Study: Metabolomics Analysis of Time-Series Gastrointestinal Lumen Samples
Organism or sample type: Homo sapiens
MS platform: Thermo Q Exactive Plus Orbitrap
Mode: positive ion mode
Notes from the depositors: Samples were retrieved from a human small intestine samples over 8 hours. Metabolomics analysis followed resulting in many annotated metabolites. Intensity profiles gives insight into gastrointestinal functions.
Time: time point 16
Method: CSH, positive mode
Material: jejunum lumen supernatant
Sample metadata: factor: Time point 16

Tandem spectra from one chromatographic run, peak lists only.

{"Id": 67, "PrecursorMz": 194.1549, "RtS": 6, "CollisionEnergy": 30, "peakList": [[98.0604,1],[135.0446,6],[194.1547,100]]}

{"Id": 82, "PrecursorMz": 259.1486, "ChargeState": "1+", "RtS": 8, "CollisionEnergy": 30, "peakList": [[114.9366,94],[172.4146,89],[183.3161,100]]}

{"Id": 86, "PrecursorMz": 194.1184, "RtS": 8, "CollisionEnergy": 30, "peakList": [[135.0446,34],[194.1201,100]]}

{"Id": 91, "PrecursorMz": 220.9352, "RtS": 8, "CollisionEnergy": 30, "peakList": [[90.9770,100],[95.0496,2],[142.9970,2]]}

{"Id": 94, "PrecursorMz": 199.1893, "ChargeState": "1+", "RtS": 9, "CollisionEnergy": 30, "peakList": [[74.0965,1],[83.0860,1],[199.1894,100]]}

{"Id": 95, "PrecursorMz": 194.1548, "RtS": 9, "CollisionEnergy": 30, "peakList": [[98.0604,1],[135.0445,6],[194.1547,100]]}

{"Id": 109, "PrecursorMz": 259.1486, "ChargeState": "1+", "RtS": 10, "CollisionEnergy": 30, "peakList": [[84.0967,81],[117.0509,100],[145.0183,89],[150.8340,87]]}

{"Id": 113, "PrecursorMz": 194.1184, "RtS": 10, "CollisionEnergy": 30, "peakList": [[98.0603,5],[135.0445,39],[194.1203,100]]}

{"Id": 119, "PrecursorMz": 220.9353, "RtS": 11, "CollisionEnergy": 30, "peakList": [[79.5962,2],[90.9770,100],[91.7488,2],[93.2330,2],[95.0495,2],[99.2050,2],[121.6751,2],[138.2135,2]]}

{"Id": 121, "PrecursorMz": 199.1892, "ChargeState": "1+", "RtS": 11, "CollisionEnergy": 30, "peakList": [[74.0966,1],[199.1895,100]]}

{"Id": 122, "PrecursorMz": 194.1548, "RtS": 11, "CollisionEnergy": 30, "peakList": [[98.0603,1],[135.0445,7],[194.1547,100]]}

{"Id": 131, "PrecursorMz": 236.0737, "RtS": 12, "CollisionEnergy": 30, "peakList": [[104.0709,41],[141.0010,24],[200.9758,8],[219.0486,100],[236.0748,20]]}

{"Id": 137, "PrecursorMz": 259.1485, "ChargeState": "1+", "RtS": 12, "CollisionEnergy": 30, "peakList": [[80.0034,65],[80.9480,100],[104.9513,70]]}

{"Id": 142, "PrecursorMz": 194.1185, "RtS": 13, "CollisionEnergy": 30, "peakList": [[98.0603,8],[135.0445,41],[194.1204,100]]}

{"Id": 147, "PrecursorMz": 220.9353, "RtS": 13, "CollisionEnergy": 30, "peakList": [[90.9770,100],[95.0498,4]]}

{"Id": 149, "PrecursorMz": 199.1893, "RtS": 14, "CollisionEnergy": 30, "peakList": [[74.0967,1],[83.0858,1],[199.1895,100]]}

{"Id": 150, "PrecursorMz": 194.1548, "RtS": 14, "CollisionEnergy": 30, "peakList": [[98.0605,1],[135.0446,6],[194.1547,100]]}

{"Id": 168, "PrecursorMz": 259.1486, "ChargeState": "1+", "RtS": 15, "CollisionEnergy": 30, "peakList": [[70.8707,86],[98.6240,77],[110.6427,86],[193.0071,93],[202.5697,100]]}

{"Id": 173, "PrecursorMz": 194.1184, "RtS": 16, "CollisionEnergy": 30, "peakList": [[98.0605,5],[135.0446,37],[194.1199,100]]}

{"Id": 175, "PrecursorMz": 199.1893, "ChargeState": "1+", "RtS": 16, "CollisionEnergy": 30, "peakList": [[74.0967,1],[199.1895,100]]}

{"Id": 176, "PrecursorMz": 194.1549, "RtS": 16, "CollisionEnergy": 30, "peakList": [[98.0603,1],[135.0446,6],[194.1547,100]]}

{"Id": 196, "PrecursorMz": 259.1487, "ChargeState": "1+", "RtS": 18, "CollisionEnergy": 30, "peakList": [[88.0962,55],[89.0841,59],[200.8532,100],[238.9659,55]]}

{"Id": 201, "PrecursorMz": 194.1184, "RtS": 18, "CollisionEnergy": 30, "peakList": [[98.0603,5],[135.0446,35],[194.1199,100]]}

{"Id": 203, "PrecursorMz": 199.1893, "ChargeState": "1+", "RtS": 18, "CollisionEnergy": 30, "peakList": [[74.0966,1],[199.1895,100]]}

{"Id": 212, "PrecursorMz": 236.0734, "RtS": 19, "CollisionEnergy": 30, "peakList": [[104.0710,59],[141.0010,23],[171.1205,8],[219.0483,100],[236.0719,9]]}

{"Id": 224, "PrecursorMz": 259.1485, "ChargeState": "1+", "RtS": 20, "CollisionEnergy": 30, "peakList": [[102.3771,53],[200.8606,100],[250.3107,56]]}

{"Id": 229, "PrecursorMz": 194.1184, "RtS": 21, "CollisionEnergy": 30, "peakList": [[98.0602,5],[135.0446,35],[194.1202,100]]}

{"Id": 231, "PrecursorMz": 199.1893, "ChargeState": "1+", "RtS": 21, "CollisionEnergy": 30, "peakList": [[74.0966,1],[199.1895,100]]}

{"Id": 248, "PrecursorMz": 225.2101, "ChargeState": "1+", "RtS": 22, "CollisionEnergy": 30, "peakList": [[88.1124,17],[102.1281,100]]}

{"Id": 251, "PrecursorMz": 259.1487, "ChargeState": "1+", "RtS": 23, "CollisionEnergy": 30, "peakList": [[97.0287,100],[223.1549,64]]}

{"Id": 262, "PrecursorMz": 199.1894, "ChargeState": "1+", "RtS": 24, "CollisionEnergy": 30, "peakList": [[74.0966,1],[83.0859,1],[100.0761,1],[171.0883,1],[181.0725,1],[197.0208,1],[199.1895,100]]}

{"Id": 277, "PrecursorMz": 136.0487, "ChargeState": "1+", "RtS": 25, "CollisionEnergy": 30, "peakList": [[80.0498,8],[91.0545,10],[136.0492,100]]}

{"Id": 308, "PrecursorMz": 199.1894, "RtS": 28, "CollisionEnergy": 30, "peakList": [[74.0965,1],[83.0859,1],[86.0966,1],[136.1208,1],[139.0760,1],[182.1550,1],[199.1894,100]]}

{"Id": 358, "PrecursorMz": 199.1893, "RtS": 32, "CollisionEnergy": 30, "peakList": [[74.0967,1],[199.1894,100]]}

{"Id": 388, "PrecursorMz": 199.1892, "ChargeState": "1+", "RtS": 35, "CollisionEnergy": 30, "peakList": [[74.0967,1],[199.1895,100]]}

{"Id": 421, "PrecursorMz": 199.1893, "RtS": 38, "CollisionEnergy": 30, "peakList": [[74.0968,1],[83.0857,1],[199.1895,100]]}

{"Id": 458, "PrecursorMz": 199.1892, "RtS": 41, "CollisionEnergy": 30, "peakList": [[74.0967,1],[100.0763,1],[199.1894,100]]}

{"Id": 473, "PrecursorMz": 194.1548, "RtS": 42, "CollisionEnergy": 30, "peakList": [[98.0604,1],[135.0446,6],[194.1547,100]]}

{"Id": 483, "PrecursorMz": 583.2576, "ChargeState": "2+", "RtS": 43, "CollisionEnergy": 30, "peakList": [[145.8083,1],[145.8198,1],[169.7850,1],[251.1186,9],[283.1076,1],[297.1248,3],[343.1305,26],[343.1678,1],[363.3577,1],[402.1923,1],[495.2032,6],[509.2202,3],[523.2324,1],[550.1223,1],[553.2130,3],[555.2261,3],[565.2447,2],[566.2306,4],[568.2316,7],[583.2573,100],[1144.5348,1],[1159.3282,1]]}

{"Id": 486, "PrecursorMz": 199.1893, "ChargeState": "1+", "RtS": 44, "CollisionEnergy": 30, "peakList": [[74.0968,1],[100.0761,1],[199.1895,100]]}

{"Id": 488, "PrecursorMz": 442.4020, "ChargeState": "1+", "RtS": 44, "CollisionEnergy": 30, "peakList": [[102.1281,100],[216.1971,2],[341.2828,2]]}

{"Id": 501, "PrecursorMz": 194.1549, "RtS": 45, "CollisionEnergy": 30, "peakList": [[98.0604,1],[135.0446,6],[194.1546,100]]}

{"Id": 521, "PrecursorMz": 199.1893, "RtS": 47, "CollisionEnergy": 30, "peakList": [[74.0966,1],[197.1206,1],[199.1894,100]]}

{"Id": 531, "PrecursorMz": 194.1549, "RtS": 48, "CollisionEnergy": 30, "peakList": [[98.0604,1],[135.0445,6],[194.1547,100]]}

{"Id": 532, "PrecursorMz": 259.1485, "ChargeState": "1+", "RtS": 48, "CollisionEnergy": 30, "peakList": [[201.7716,100]]}

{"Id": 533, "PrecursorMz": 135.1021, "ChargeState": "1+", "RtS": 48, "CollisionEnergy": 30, "peakList": [[71.6925,100]]}

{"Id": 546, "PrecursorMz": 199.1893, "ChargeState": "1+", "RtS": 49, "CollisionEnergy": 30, "peakList": [[74.0967,1],[100.0761,1],[199.1894,100]]}

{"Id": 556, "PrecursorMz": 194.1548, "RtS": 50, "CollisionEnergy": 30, "peakList": [[98.0602,1],[135.0445,6],[194.1546,100]]}

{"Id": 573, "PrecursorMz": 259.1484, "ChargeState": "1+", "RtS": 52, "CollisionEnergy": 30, "peakList": [[80.9485,78],[111.3510,70],[152.5736,73],[164.2334,68],[202.5723,100]]}

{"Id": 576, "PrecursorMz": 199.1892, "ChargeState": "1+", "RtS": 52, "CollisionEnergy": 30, "peakList": [[74.0967,1],[199.1894,100]]}

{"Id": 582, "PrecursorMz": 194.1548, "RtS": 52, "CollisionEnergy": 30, "peakList": [[98.0602,1],[135.0445,6],[194.1546,100]]}

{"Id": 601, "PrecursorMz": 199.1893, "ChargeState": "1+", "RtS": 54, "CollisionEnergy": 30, "peakList": [[74.0967,1],[199.1894,100]]}

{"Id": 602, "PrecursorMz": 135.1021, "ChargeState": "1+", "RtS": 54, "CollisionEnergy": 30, "peakList": [[92.2177,100]]}

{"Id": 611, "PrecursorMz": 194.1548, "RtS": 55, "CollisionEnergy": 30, "peakList": [[98.0603,1],[135.0446,6],[194.1547,100]]}

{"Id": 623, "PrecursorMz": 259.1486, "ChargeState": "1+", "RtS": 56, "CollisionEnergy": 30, "peakList": [[79.0144,90],[80.4052,99],[108.6202,93],[202.5810,100]]}

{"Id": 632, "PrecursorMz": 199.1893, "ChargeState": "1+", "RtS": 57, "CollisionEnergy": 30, "peakList": [[74.0965,1],[83.0858,1],[199.1894,100]]}

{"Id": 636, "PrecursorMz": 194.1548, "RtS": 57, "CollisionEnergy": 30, "peakList": [[98.0603,1],[135.0444,6],[194.1547,100]]}

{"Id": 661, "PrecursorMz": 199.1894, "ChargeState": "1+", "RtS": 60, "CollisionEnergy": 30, "peakList": [[74.0967,1],[199.1894,100]]}

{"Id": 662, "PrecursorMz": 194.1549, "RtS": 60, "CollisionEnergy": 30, "peakList": [[98.0604,1],[135.0446,6],[194.1547,100]]}

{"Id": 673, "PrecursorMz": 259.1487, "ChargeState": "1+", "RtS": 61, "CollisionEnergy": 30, "peakList": [[103.8674,98],[153.6744,93],[181.9182,100]]}

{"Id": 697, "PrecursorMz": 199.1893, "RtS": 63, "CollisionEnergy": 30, "peakList": [[74.0966,1],[83.0861,1],[199.1895,100]]}

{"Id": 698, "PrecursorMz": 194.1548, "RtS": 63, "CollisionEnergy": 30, "peakList": [[98.0604,1],[104.0710,1],[135.0446,6],[194.1547,100]]}

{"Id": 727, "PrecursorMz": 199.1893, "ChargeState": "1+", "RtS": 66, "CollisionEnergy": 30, "peakList": [[74.0967,1],[199.1895,100]]}
